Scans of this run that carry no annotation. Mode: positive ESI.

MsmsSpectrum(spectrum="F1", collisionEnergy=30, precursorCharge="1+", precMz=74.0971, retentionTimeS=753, mz=[74.097,74.061], rel=[999,152])

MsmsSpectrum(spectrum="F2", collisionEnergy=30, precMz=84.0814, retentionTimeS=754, mz=[84.081,52.825], rel=[999,584])

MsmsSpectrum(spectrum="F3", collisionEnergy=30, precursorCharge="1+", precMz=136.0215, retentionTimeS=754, mz=[136.022,109.011], rel=[999,26])

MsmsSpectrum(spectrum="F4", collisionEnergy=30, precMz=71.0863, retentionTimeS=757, mz=[54.875], rel=[999])

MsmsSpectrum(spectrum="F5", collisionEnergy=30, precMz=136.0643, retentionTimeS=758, mz=[136.064,109.011], rel=[282,999])

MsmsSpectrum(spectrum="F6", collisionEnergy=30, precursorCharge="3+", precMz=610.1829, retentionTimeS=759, mz=[610.184,593.532,592.514,355.070,299.062,285.010,268.979,239.095,221.085,149.045], rel=[356,430,163,999,443,926,181,311,146,144])

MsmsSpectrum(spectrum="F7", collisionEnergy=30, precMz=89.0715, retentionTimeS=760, mz=[89.072,72.045], rel=[69,999])

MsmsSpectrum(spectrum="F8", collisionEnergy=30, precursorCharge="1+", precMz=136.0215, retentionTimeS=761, mz=[136.022,109.011], rel=[999,21])

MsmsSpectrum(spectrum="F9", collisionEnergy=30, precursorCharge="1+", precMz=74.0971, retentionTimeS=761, mz=[74.097,56.050], rel=[999,5])

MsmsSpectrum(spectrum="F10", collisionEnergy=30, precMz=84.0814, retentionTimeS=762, mz=[77.985,59.183,56.869,53.723], rel=[999,831,835,855])

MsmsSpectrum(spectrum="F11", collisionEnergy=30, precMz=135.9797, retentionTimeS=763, mz=[135.979,109.011], rel=[393,999])

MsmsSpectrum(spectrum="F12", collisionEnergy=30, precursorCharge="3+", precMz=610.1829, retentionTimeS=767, mz=[610.184,593.532,418.996,355.070,299.062,285.010,268.978,266.999,239.095,149.045], rel=[363,360,166,999,476,885,216,127,308,136])

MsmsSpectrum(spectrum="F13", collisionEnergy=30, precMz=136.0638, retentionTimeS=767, mz=[136.062,109.011,92.620], rel=[366,999,803])

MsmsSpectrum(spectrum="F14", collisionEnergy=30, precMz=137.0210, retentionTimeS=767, mz=[135.026,121.051,109.011,94.040], rel=[282,268,999,226])

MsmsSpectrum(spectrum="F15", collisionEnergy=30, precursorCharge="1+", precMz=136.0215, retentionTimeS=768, mz=[136.022,109.011], rel=[999,22])

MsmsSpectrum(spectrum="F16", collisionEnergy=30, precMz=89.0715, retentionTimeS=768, mz=[89.072,72.045], rel=[72,999])

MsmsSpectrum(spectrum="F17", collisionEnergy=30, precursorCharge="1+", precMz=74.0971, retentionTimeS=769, mz=[74.097,74.061], rel=[999,135])

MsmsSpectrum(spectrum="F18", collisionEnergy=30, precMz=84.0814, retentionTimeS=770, mz=[51.918,51.748], rel=[999,923])

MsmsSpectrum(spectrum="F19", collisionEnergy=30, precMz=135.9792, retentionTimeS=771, mz=[109.011], rel=[999])

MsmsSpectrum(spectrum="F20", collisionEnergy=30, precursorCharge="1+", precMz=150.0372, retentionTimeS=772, mz=[150.037,109.011], rel=[999,104])

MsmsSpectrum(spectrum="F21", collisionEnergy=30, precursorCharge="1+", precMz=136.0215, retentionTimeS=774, mz=[136.022,109.011], rel=[999,22])

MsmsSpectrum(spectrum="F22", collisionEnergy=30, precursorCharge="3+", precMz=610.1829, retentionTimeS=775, mz=[610.185,593.532,418.996,355.070,299.062,285.010,268.978,239.095,221.084,149.045], rel=[360,349,147,999,418,867,180,342,155,151])

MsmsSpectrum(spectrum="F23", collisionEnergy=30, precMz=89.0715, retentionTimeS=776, mz=[89.072,72.045], rel=[87,999])

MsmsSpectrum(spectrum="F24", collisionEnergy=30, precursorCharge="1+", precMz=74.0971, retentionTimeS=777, mz=[74.097,56.050], rel=[999,7])

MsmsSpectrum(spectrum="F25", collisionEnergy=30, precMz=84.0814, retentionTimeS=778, mz=[84.082,58.722], rel=[999,962])

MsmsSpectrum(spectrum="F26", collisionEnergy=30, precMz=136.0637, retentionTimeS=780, mz=[109.011], rel=[999])

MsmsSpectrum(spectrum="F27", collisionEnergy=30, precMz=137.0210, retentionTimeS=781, mz=[135.026,121.051,110.014,109.011,94.041], rel=[244,242,211,999,368])

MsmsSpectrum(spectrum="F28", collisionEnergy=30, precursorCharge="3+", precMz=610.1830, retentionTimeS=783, mz=[610.184,593.531,400.985,355.070,299.062,285.010,268.979,239.095,221.084,149.045], rel=[373,412,139,999,419,884,194,367,137,148])

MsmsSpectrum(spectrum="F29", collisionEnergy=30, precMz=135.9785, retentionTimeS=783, mz=[109.011], rel=[999])

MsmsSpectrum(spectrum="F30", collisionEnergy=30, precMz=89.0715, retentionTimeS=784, mz=[89.072,72.045], rel=[72,999])

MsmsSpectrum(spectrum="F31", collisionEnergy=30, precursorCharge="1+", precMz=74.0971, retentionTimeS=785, mz=[74.097,56.050], rel=[999,7])

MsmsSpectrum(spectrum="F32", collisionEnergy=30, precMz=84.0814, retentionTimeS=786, mz=[77.494,70.366], rel=[985,999])

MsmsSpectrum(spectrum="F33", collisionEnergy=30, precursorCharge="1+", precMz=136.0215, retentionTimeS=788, mz=[136.022,109.011], rel=[999,17])

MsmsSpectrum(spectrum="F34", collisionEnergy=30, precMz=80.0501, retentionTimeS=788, mz=[80.050,65.002,63.999,53.039], rel=[999,5,43,13])

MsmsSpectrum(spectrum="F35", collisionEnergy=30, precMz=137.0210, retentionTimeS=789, mz=[135.026,121.051,110.014,109.011,94.041], rel=[297,232,231,999,266])

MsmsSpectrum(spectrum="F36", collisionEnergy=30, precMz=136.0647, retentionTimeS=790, mz=[136.063,109.011], rel=[283,999])

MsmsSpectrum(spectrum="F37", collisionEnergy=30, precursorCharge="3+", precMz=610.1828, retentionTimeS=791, mz=[610.185,593.531,592.516,418.995,355.070,299.062,285.010,268.979,239.095,149.045], rel=[328,463,158,144,999,402,846,192,270,148])

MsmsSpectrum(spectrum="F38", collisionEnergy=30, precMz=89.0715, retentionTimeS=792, mz=[89.072,72.045], rel=[69,999])

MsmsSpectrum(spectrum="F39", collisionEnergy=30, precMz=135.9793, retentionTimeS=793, mz=[109.011], rel=[999])

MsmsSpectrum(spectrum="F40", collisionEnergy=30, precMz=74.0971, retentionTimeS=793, mz=[74.097,74.061], rel=[999,149])

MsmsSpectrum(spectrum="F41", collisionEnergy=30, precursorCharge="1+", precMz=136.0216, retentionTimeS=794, mz=[136.022,109.011], rel=[999,10])

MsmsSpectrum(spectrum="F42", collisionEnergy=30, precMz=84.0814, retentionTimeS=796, mz=[84.082,64.899,50.791], rel=[999,892,790])

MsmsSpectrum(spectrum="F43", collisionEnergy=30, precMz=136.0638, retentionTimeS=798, mz=[136.063,109.011,92.618], rel=[414,999,999])

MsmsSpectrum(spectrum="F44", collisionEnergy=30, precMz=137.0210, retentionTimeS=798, mz=[135.026,121.051,109.011,94.041], rel=[241,353,999,295])

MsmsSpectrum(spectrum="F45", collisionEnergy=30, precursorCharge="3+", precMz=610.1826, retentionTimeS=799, mz=[610.184,593.532,592.513,355.070,344.978,299.062,285.010,268.978,239.095,149.045], rel=[326,663,178,999,151,420,832,197,318,154])

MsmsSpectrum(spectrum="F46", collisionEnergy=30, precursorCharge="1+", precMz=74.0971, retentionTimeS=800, mz=[74.097,74.061], rel=[999,134])

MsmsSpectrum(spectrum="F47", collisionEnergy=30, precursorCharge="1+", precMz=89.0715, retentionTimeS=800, mz=[89.072,72.045], rel=[86,999])

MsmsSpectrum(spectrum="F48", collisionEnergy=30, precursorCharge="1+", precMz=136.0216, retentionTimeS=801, mz=[136.022,109.011], rel=[999,23])

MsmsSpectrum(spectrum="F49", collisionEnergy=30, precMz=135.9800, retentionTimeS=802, mz=[135.982,109.011], rel=[419,999])

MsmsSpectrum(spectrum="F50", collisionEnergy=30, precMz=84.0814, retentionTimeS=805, mz=[80.929,80.629,79.544,67.896,57.501,52.371], rel=[857,856,979,999,990,731])

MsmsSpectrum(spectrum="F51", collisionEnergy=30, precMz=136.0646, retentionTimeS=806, mz=[136.062,109.011], rel=[344,999])

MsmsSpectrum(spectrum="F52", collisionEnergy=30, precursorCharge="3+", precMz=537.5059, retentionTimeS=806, mz=[537.508,301.060,300.062,299.061,281.051,263.256,262.253,225.043,123.117,111.117], rel=[999,24,96,155,24,112,222,49,50,39])

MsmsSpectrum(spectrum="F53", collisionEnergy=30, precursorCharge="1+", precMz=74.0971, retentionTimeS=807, mz=[74.097,74.061], rel=[999,127])

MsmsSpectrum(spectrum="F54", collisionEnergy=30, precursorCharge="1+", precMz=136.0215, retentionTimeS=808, mz=[136.022,109.011], rel=[999,21])

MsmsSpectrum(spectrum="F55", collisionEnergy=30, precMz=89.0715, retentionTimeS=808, mz=[89.072,72.045], rel=[87,999])

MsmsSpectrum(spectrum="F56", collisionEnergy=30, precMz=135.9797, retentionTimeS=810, mz=[109.011], rel=[999])

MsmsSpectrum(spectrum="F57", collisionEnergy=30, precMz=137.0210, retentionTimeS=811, mz=[135.026,121.051,109.011,94.041], rel=[338,221,999,243])

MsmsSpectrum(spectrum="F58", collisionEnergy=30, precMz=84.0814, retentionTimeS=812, mz=[71.931,71.896,63.043,57.991,57.085,53.042,51.972,50.977], rel=[999,864,958,911,849,759,662,713])

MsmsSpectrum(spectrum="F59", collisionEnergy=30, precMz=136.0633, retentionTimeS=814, mz=[136.064,109.011], rel=[329,999])

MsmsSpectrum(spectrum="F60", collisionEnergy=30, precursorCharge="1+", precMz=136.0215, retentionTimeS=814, mz=[136.022,109.011], rel=[999,17])

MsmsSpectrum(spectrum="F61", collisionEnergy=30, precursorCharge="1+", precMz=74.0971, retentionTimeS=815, mz=[74.097,74.061], rel=[999,133])

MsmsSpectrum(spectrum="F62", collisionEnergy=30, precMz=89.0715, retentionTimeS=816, mz=[89.072,72.045], rel=[70,999])

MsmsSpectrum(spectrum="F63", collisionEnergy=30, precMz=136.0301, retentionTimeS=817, mz=[109.011], rel=[999])

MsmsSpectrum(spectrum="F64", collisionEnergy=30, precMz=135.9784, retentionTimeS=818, mz=[109.011], rel=[999])

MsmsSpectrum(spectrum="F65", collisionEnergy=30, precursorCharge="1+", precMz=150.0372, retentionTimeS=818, mz=[150.037,109.011], rel=[999,106])

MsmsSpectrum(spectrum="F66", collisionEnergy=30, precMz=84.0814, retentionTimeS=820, mz=[84.082,80.491,78.220,71.416,61.058,54.579,50.530], rel=[999,531,437,483,426,463,410])

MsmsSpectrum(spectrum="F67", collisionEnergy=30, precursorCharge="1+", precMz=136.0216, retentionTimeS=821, mz=[136.022,109.011], rel=[999,20])

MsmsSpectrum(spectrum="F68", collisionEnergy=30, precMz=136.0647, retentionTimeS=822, mz=[136.063,109.011], rel=[495,999])

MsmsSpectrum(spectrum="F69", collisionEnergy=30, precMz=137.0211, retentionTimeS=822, mz=[135.026,121.051,110.014,109.011,94.041], rel=[314,325,223,999,255])

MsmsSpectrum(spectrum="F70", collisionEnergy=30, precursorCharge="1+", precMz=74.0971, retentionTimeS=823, mz=[74.097,74.061], rel=[999,115])

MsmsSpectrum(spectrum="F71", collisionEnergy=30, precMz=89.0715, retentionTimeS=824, mz=[89.072,72.045], rel=[73,999])

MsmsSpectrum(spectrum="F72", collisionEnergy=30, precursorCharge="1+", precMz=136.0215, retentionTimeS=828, mz=[136.022,109.011], rel=[999,17])

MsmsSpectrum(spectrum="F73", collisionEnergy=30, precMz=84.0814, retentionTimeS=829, mz=[70.118,51.309], rel=[999,972])

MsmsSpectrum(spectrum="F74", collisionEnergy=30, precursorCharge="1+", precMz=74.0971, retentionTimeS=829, mz=[74.097,74.061], rel=[999,126])

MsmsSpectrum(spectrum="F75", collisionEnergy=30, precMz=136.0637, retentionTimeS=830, mz=[109.011,92.619], rel=[999,816])

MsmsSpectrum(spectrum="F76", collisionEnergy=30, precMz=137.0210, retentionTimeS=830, mz=[135.026,121.051,110.015,109.011], rel=[276,257,222,999])

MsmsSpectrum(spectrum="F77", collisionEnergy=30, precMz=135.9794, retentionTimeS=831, mz=[109.011], rel=[999])

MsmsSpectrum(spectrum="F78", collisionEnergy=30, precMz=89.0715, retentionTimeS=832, mz=[89.071,72.045], rel=[73,999])

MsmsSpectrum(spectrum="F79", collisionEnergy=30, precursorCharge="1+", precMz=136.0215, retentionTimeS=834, mz=[136.022,109.011], rel=[999,20])

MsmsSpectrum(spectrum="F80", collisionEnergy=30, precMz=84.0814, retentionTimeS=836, mz=[71.288,68.314,61.582,59.959,59.353,57.768,56.711,55.030], rel=[948,979,919,999,796,959,846,945])

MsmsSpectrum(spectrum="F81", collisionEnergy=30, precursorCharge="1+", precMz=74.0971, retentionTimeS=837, mz=[74.097,74.061], rel=[999,129])

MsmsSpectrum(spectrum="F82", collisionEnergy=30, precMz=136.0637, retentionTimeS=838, mz=[109.011,92.618], rel=[959,999])

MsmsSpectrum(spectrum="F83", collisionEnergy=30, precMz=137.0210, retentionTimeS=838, mz=[135.026,121.051,109.011], rel=[326,364,999])

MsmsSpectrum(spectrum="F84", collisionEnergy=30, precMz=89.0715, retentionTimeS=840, mz=[89.072,72.045], rel=[76,999])

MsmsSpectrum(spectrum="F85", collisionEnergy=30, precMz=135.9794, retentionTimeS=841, mz=[109.011], rel=[999])

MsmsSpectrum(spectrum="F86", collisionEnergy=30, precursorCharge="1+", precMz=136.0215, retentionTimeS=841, mz=[136.022,109.011], rel=[999,6])

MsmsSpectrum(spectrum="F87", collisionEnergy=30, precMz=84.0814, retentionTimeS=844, mz=[84.081,62.127,50.534], rel=[982,999,727])

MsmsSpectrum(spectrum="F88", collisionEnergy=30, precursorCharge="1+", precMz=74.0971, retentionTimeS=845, mz=[74.097,74.061], rel=[999,142])

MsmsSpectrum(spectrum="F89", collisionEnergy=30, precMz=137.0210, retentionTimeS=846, mz=[135.026,121.051,109.011,94.041], rel=[270,259,999,302])

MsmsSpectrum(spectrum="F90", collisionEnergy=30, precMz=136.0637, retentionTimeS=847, mz=[136.064,109.011], rel=[432,999])

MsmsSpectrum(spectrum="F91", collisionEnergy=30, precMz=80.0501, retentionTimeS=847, mz=[80.050,63.999,53.039], rel=[999,42,25])

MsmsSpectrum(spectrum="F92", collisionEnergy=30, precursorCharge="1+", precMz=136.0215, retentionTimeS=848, mz=[136.022,109.011], rel=[999,21])

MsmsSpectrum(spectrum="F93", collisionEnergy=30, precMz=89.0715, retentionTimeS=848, mz=[89.072,72.045], rel=[67,999])

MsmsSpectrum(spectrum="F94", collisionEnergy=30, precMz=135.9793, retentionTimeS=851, mz=[135.979,109.011], rel=[407,999])

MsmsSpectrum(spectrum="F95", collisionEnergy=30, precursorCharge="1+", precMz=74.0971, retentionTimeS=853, mz=[74.097,56.050], rel=[999,5])

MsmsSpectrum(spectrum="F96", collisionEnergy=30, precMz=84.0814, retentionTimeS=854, mz=[77.290,59.056], rel=[999,824])

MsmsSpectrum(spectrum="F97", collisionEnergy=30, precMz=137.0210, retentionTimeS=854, mz=[135.026,110.015,109.011,94.041], rel=[288,181,999,289])

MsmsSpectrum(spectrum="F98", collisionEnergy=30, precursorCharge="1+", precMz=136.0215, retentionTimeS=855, mz=[136.022,109.011], rel=[999,18])

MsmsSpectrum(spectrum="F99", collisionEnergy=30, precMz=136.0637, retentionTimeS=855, mz=[136.066,109.011], rel=[371,999])

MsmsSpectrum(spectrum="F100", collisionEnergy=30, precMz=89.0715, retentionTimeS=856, mz=[89.072,72.045], rel=[71,999])

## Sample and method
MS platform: Thermo Q Exactive Orbitrap
Method: positive mode, reversed phase
Run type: pooled QC
Run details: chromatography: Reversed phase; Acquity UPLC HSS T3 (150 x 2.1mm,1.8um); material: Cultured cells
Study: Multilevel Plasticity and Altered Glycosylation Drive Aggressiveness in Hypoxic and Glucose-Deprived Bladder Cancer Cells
